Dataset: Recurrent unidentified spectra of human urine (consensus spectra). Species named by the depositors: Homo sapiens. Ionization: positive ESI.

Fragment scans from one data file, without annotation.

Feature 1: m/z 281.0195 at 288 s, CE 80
56.9649 100
74.9755 3
84.9599 11
90.9478 2
102.9706 2
107.0493 3
184.9871 4
202.9976 6

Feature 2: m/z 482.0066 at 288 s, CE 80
56.9649 29
65.0387 4
70.0652 5
111.0443 4
121.0285 16
121.0396 3
132.0446 2
134.0601 3
151.0066 4
160.9910 6
162.0914 3
164.9859 4
169.0173 7
178.0174 6
179.0016 55
181.0173 8
182.9964 2
187.0276 3
196.0284 5
197.0121 100
199.0278 9
208.0278 5
215.0228 12
226.0389 7
258.9585 3

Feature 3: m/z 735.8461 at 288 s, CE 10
50.0121 6
65.8894 6
101.0809 6
240.9722 5
267.2925 7
352.7344 6
444.8268 7
530.0620 6
546.6998 6
548.6599 6
651.7257 6
663.8149 5
702.4703 7
735.8462 100

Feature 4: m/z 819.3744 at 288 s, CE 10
58.0064 3
74.9661 5
81.9335 5
108.9707 5
132.0450 6
188.8534 6
204.0871 7
249.3068 4
249.9169 6
290.2307 6
314.1304 5
405.6852 4
428.6693 5
489.5803 5
511.1729 5
522.6805 5
612.7056 6
651.4224 6
715.5394 6
750.6078 7
819.3737 100

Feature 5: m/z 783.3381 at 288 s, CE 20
126.0547 4
131.8855 3
132.0447 4
167.0341 4
178.2294 6
179.0337 3
184.0615 3
186.0759 6
204.0869 18
216.1934 3
232.0804 3
239.2017 3
255.7329 3
256.0827 4
274.0925 100
275.0961 6
292.1033 27
351.3983 3
380.4369 3
396.4209 3
411.2162 51
411.7195 11
473.4907 4
492.2425 7
492.7439 3
530.2318 3
574.2444 3
618.3471 5

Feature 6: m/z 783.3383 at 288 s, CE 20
55.0056 3
80.9625 4
104.9437 3
107.1440 6
132.0443 14
154.0371 4
178.2278 12
204.0870 14
208.8644 4
218.0439 7
225.8245 6
274.0925 100
276.8550 6
290.1937 7
292.1030 33
340.8255 6
341.0630 6
353.9646 7
354.7722 6
377.2051 6
411.2167 57
411.7190 19
492.2434 10
618.3462 9
622.7253 6
694.8039 6
720.9135 7

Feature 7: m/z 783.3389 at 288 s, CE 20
81.0336 4
82.1032 2
98.9283 2
100.0279 4
148.1504 4
166.0497 7
167.0340 4
186.0759 7
197.0448 2
204.0865 13
214.0723 4
235.7763 4
256.0810 4
274.0924 100
275.0948 5
292.1031 31
375.2489 4
377.2009 5
395.0590 3
407.7700 4
411.2159 48
411.7167 18
492.2433 5
560.5214 4
637.7882 4
666.0238 4
686.2303 4
722.4697 4

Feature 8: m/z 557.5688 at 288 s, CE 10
70.8905 5
78.9531 3
217.0812 6
225.0412 3
245.0761 22
270.9919 4
316.1134 5
317.0866 6
326.7674 4
328.6819 5
368.0999 6
477.2303 6
477.9545 6
480.4355 5
551.1336 5
557.5682 100

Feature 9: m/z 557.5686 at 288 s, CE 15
88.0394 6
88.9412 5
172.1250 4
214.8271 5
217.0824 52
218.0852 7
239.1542 5
245.0771 100
246.0806 7
248.7185 5
291.0833 3
316.1143 28
341.6644 7
356.9114 6
398.2037 5
418.7022 5
443.4021 5
459.2098 5
476.2106 7
476.9772 12
482.1109 7
523.9924 3
528.0800 4
548.9072 5
551.5668 6
557.5682 51

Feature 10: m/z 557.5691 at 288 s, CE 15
88.0395 2
148.0188 2
178.2242 3
185.0562 2
199.0714 4
217.0823 47
218.0857 4
229.2729 2
245.0772 100
246.0808 6
316.1145 19
317.1173 2
373.1348 2
439.5219 2
476.2117 3
476.8802 2
476.9781 6
513.2192 2
551.5664 8
551.9000 3
552.2343 3
557.5686 65

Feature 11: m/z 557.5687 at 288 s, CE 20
55.8971 3
88.0394 4
114.0668 4
149.9158 3
155.0966 2
164.8572 4
181.0608 6
199.0717 9
217.0822 83
218.0856 9
245.0773 100
246.0804 9
294.3568 3
316.1140 16
326.9471 4
327.1188 4
440.7371 4
476.9807 17
477.9846 4
482.1094 5
488.3580 3
513.2242 4
551.5646 4
557.5681 6

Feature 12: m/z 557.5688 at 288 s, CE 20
88.0394 6
181.0609 6
185.0563 2
199.0714 7
217.0822 77
218.0858 3
245.0771 100
246.0805 8
316.1144 11
317.1168 2
382.1253 2
445.9364 2
448.7157 2
470.2069 3
476.9802 13
482.1097 2
513.2223 3
521.7337 2
541.7451 2
545.8979 2
551.5645 4
557.5672 3

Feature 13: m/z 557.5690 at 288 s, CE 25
88.0393 9
114.0666 4
132.0444 4
132.8614 2
138.0951 5
181.0609 19
199.0714 20
200.2406 4
212.7995 5
217.0823 100
218.0854 10
245.0772 74
246.0808 11
266.7347 2
286.1044 5
298.0170 4
316.1141 8
326.9468 8
327.1174 5
329.0308 5
335.1934 7
399.1882 7
448.7167 5
476.9805 29
477.9836 5
482.1154 5
534.3730 4
547.0815 4

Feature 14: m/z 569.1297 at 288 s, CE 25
200.0230 7
208.0281 9
226.0386 4
236.0230 3
242.0334 2
250.0386 4
260.0443 4
276.0542 4
278.0336 6
302.0336 8
302.0544 2
304.0494 5
306.0287 8
320.0443 2
330.0284 6
348.0392 26
358.0447 2
366.0497 100
384.0605 20
407.0765 4
408.0604 12
418.0659 40
436.0765 11
449.0870 34
569.1295 28

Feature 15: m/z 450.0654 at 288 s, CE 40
84.9601 46
102.9704 9
122.0603 19
140.0166 8
154.0000 13
172.0108 72
178.0180 8
184.0105 8
184.0283 6
190.0214 81
197.9899 7
199.0215 7
208.0302 7
216.0005 43
224.0233 11
234.0114 48
243.9955 100
252.0214 14
262.0062 61
264.0013 13
282.0109 7
290.0063 13
291.0105 10
291.9957 17
292.0142 8
333.0586 9
394.0555 17
422.0503 6

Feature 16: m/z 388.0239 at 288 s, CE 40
82.0654 12
84.0811 4
98.9870 5
100.0760 5
110.0603 4
114.0666 3
116.9976 9
128.0709 3
135.0081 7
193.1339 3
203.9968 6
206.0128 7
211.1445 14
212.1483 10
222.0078 51
224.0234 13
240.0184 100
240.9783 3
242.0099 11
242.0343 3
242.9943 3
248.0347 3
258.0290 13
266.0457 6
267.9601 3
285.9699 22
303.9803 31
304.9648 5

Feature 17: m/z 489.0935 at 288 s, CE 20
121.0286 2
252.0179 4
270.0292 2
354.0290 9
359.0916 4
360.0530 7
372.0402 2
385.0710 4
392.0146 3
404.0470 3
429.0611 100
447.0715 27

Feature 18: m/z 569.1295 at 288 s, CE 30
158.0124 5
200.0230 17
208.0281 22
226.0386 9
236.0230 8
242.0335 5
250.0386 8
260.0443 8
276.0543 10
278.0336 12
286.0386 3
291.0653 4
302.0336 19
302.0545 5
304.0494 8
306.0286 11
316.0340 4
320.0444 5
330.0285 11
330.0499 5
348.0391 29
366.0497 100
384.0603 18
408.0605 4
418.0658 42
436.0764 9
449.0869 16
569.1296 4

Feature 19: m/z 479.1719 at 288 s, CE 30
114.0010 2
114.0666 100
184.0431 5
213.9995 6
257.0419 5
303.0476 6

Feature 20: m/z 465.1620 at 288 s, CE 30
97.0999 3
114.0665 100
129.0903 3
176.0708 10
229.8164 3
232.1555 3
233.1581 6
289.1248 3
352.1032 11

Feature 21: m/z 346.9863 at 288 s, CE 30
84.0809 4
160.9915 4
171.0634 3
179.0020 17
181.0172 2
191.0592 2
196.0046 4
197.0125 26
197.9724 3
199.0278 4
215.0227 3
215.9834 2
223.9994 4
225.0076 6
240.9487 2
243.0180 25
243.9781 6
257.0963 4
258.0988 4
258.9589 14
261.0286 13
276.9695 15
285.0395 3
286.9530 9
304.9643 100
322.9749 44

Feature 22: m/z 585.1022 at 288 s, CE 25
224.0006 100
258.0061 3
266.0113 6
278.0113 2
318.0271 3
382.0223 27
400.0330 4
409.0694 3

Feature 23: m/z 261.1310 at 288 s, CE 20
261.1312 100

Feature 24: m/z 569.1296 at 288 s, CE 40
140.0021 20
158.0127 53
158.9967 14
168.9811 11
170.9967 11
176.0232 13
182.0127 12
186.9916 17
200.0233 66
208.0283 100
212.0232 13
226.0389 41
236.0233 32
242.0338 16
250.0389 34
254.0339 10
260.0444 28
276.0546 23
278.0339 36
286.0390 11
302.0341 47
302.0547 10
304.0496 16
320.0447 12
330.0288 19
348.0395 19
366.0500 38
418.0661 22

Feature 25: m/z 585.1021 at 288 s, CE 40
134.0602 12
197.9850 4
205.9901 2
224.0006 100
258.0062 3
266.0113 8
278.0113 4

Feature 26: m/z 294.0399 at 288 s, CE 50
56.9650 24
84.0810 2
116.9973 2
121.0286 10
134.0602 3
169.0173 4
178.0176 9
179.0017 47
181.0173 3
187.0278 2
190.0178 2
196.0282 7
197.0122 100
208.0282 26
215.0228 15
226.0388 40
244.0493 4

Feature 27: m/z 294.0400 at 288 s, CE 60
56.9649 50
84.0810 2
121.0286 10
134.0603 3
151.0068 4
169.0173 13
178.0177 11
179.0017 49
181.0172 2
187.0279 6
196.0282 7
197.0122 100
208.0283 8
215.0228 13
226.0388 11

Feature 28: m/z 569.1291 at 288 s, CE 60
56.9649 21
84.9599 6
98.9755 23
116.0020 9
116.9860 19
128.9861 11
134.0127 6
134.9966 8
140.0020 37
143.0017 8
144.9809 9
152.9861 7
158.0126 90
158.9966 10
162.9915 6
167.9969 6
168.9809 11
170.0126 8
170.9965 9
176.0231 22
182.0126 15
186.9915 17
200.0232 21
208.0282 100
212.0231 6
226.0387 38
236.0232 7
250.0388 9

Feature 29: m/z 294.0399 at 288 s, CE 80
56.9649 100
65.0387 5
74.9755 2
84.9599 5
103.0543 2
111.0442 3
121.0286 6
121.0396 2
151.0068 8
169.0173 25
176.9860 4
178.0176 3
179.0017 24
187.0279 12
194.9966 3
197.0122 46
215.0228 6

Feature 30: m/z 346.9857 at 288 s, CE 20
171.0635 4
223.9992 4
243.9776 8
266.9926 3
267.0061 8
285.0158 5
286.9536 9
304.9641 100
322.9747 42
323.9348 7
346.9861 11

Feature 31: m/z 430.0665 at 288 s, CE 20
110.0966 3
121.0285 4
208.0283 2
226.0389 6
234.0074 9
235.0806 5
252.0182 93
253.0216 8
254.1026 2
270.0287 100
271.0322 9
284.0443 2
288.0394 4
310.0451 2
354.0283 3
355.0324 18
360.0290 3
360.0952 10
373.0449 12
386.0759 8
391.0556 3
404.0878 18
422.0984 4
430.0660 82

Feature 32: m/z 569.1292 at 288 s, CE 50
56.9646 8
98.9752 14
116.9857 12
128.9857 8
134.0598 6
140.0016 35
143.0014 9
152.9857 7
158.0123 85
158.9962 14
168.9806 14
170.0123 7
170.9963 11
176.0228 21
182.0123 16
186.9912 20
200.0228 38
208.0279 100
212.0229 11
214.9861 6
226.0385 42
236.0229 18
242.0333 6
250.0385 23
260.0440 12
278.0334 15
302.0335 12
304.0491 7

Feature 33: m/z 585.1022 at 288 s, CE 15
224.0006 45
266.0114 2
364.0118 2
382.0222 100
400.0329 16
409.0696 9
434.0377 8
465.0592 5
585.1017 95

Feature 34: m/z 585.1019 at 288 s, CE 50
134.0602 37
155.9744 2
173.9849 4
197.9850 5
205.9901 5
209.9848 2
224.0005 100
227.9955 2
242.0114 3
248.0006 2
266.0110 5
278.0113 3

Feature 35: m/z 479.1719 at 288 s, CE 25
114.0666 100
213.9995 2
303.0475 6

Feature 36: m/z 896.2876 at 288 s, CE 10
186.0764 6
204.0870 100
349.0856 5
366.1122 10
380.1193 3
531.1826 80

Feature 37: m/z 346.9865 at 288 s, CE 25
171.0634 5
179.0019 5
197.0127 7
223.9993 4
225.0073 2
243.0180 6
243.9783 6
258.9588 5
261.0282 4
267.0058 2
276.9692 5
285.0399 2
286.9534 10
304.9644 100
322.9750 40

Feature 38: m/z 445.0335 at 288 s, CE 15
251.0426 3
267.9905 3
268.9933 4
270.0973 8
327.0145 3
357.0537 13
358.0564 100
371.0060 25
389.0170 4
402.0493 66
402.1083 10
420.0599 8
428.0276 4

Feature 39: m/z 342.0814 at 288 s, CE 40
138.0548 3
166.0496 100

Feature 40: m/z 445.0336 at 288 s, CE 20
121.0287 4
134.0602 4
251.0432 8
267.9908 2
268.9939 2
270.0978 6
326.0134 2
327.0144 9
357.0539 12
358.0566 100
371.0070 40
376.0672 7
384.0388 7
389.0180 6
402.0499 62
402.1088 17
420.0608 9
428.0292 3

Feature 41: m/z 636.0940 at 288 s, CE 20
114.0009 2
182.0249 6
208.0430 6
212.0322 11
229.0587 3
349.0860 15
388.0945 100

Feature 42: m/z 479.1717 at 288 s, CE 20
114.0665 100
257.0417 2
303.0473 15
349.0858 3

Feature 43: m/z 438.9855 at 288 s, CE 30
127.0379 2
164.9850 17
170.9956 5
182.9957 69
189.0062 5
201.0063 74
202.0095 2
219.0170 6
225.0063 33
226.0095 2
243.0170 12
244.9424 3
253.0013 10
261.0063 4
262.9527 51
263.0520 11
271.0118 3
280.9633 100
280.9961 10
281.0213 6
281.9661 5
298.9738 12
299.0059 2

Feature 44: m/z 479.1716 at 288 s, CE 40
114.0008 2
114.0665 100
171.9888 4
184.0431 6
213.9994 4
285.1235 2

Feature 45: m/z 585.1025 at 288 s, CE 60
131.9743 3
134.0602 61
155.9743 5
173.9849 7
196.0057 3
197.9849 4
205.9899 6
224.0005 100
225.9796 3
242.0113 3

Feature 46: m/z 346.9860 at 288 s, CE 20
223.9994 4
243.9780 4
267.0063 6
285.0160 3
285.0391 2
286.9533 9
304.9642 100
322.9747 45
323.9349 3
346.9864 12

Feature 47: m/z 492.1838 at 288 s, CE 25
60.0539 41
86.0333 32
260.1020 49
261.1053 4
278.1126 75
279.1160 6
286.0813 18
296.8625 4
304.0916 3
376.8197 3
389.1451 5
394.9167 3
407.1555 100
408.1586 12
433.1350 11
492.1836 6

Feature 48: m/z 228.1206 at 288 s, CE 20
95.0857 1
109.1013 1
157.9923 1
158.9882 1
165.0370 1
169.0974 1
175.1482 1
182.0040 1
182.0639 1
182.1371 1
186.9830 1
200.0142 2
201.0100 1
210.0766 1
210.1109 1
211.1080 2
228.1208 100

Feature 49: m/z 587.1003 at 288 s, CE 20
189.0868 18
224.0003 8
226.0009 61
253.9957 6
260.0069 6
268.0118 60
280.0115 20
292.0116 7
296.0067 21
298.0217 9
304.0116 5
308.0059 8
366.0119 6
384.0227 100
402.0328 47
587.1035 23

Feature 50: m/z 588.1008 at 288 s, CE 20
226.0014 8
226.9990 100
241.0147 2
245.0094 5
254.9945 2
261.0046 6
268.0115 5
269.0098 17
280.0120 2
281.0103 6
282.9892 5
296.0054 2
297.0056 5
309.0054 3
321.0265 7
367.0105 5
384.0228 8
385.0215 85
402.0338 4
403.0038 2
403.0324 28
412.0682 4
437.0382 8
468.0600 4
588.1028 22

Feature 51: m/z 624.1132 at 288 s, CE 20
218.0423 2
252.0178 2
270.0287 2
354.0281 5
355.0322 3
359.0915 2
385.0717 3
386.0736 2
429.0607 100
430.0640 81
447.0711 23
448.0749 20
